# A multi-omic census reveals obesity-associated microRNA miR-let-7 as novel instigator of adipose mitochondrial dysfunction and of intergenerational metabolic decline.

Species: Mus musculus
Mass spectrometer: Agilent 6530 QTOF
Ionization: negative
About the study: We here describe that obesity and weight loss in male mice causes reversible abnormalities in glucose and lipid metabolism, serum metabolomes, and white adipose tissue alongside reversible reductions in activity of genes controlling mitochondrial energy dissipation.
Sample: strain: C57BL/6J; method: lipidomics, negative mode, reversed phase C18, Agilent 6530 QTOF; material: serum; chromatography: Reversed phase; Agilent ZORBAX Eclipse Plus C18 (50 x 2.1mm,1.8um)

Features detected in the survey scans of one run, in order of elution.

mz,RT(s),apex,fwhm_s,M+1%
253.038,109,1.5e3,7,-
430.161,110,1.1e3,14,-
221.024,110,2.4e3,12,-
910.392,110,1.4e3,9,-
482.155,110,1.3e3,32,-
508.341,111,2.8e3,8,-
822.371,111,2.3e3,7,-
828.389,111,2.2e3,10,48
373.013,111,1.7e3,68,-
227.206,111,1.7e3,9,-
1105.740,111,2.6e3,5,66
358.299,111,2.6e3,6,31
585.377,111,2.2e3,9,-
422.142,111,1.8e3,20,-
981.244,111,1.5e3,3,-
269.097,111,1.3e3,4,-
1187.742,111,1.1e3,6,-
240.978,111,1.1e3,25,-
301.007,112,1.7e3,15,-
181.011,112,1.4e3,7,-
389.274,112,2.8e3,6,-
218.936,112,2.5e3,19,-
558.335,112,2.5e3,8,32
415.308,112,2.3e3,69,21
306.029,112,2.0e3,41,-
292.033,112,1.7e3,6,-
904.372,112,1.5e3,9,54
636.351,112,1.4e3,8,-
463.293,112,1.1e3,7,-
179.016,112,1.1e3,16,-
335.036,113,1.6e3,35,-
642.392,113,1.1e3,8,-
388.032,113,1.1e3,28,-
475.213,113,2.0e3,59,37
333.207,113,1.9e3,7,35
500.177,113,1.3e3,58,-
155.005,114,1.9e3,14,-
401.139,114,1.8e3,38,-
219.007,114,1.6e3,63,-
375.180,114,1.2e3,42,-
334.078,114,1.0e3,17,-
291.010,114,1.9e3,39,-
643.389,114,1.8e3,10,46
195.993,114,1.1e3,3,-
437.291,115,2.4e3,5,-
233.030,115,2.2e3,24,-
461.295,115,1.8e3,8,36
301.011,115,1.7e3,3,-
101.006,115,2.3e3,38,-
197.052,115,1.8e3,30,-
497.294,115,1.3e3,13,-
299.203,117,1.8e3,7,-
292.028,117,1.4e3,5,-
345.075,117,1.1e3,8,-
225.007,117,2.9e3,71,-
283.036,117,1.4e3,18,-
337.232,117,1.4e3,15,-
239.204,118,2.5e3,14,-
195.087,118,1.6e3,6,-
209.008,118,1.2e3,33,-
381.231,118,1.1e3,7,-
121.037,118,1.3e3,7,-
132.870,119,1.5e3,63,-
562.314,120,1.9e3,5,-
219.012,120,1.2e3,3,-
333.202,120,1.0e3,4,-
151.002,121,1.6e3,103,-
305.217,121,1.5e3,12,-
113.074,122,2.9e3,84,-
423.154,122,1.5e3,4,-
174.005,122,2.9e3,54,-
155.002,123,1.7e3,8,-
146.973,123,1.4e3,3,-
422.145,124,1.8e3,24,-
217.126,125,2.2e3,3,-
337.226,125,1.3e3,13,-
253.140,125,1.1e3,9,-
609.397,126,1.9e3,9,-
637.218,126,1.2e3,8,-
385.192,126,2.3e3,8,-
325.183,126,1.4e3,14,-
339.215,126,1.4e3,6,-
713.203,126,1.1e3,6,-
363.179,127,2.3e3,7,-
555.216,127,2.1e3,8,25
239.066,127,1.3e3,6,-
413.291,127,1.1e3,22,-
467.196,127,2.4e3,7,-
312.182,127,1.9e3,6,-
549.198,127,1.6e3,7,31
325.187,127,1.6e3,12,-
228.330,127,1.1e3,4,-
631.202,128,1.6e3,8,42
300.012,128,1.4e3,65,-
305.222,129,1.5e3,6,-
283.035,129,1.4e3,12,-
599.362,129,1.2e3,6,-
197.966,129,2.6e3,53,-
359.001,130,1.3e3,47,29
301.005,130,1.1e3,10,-
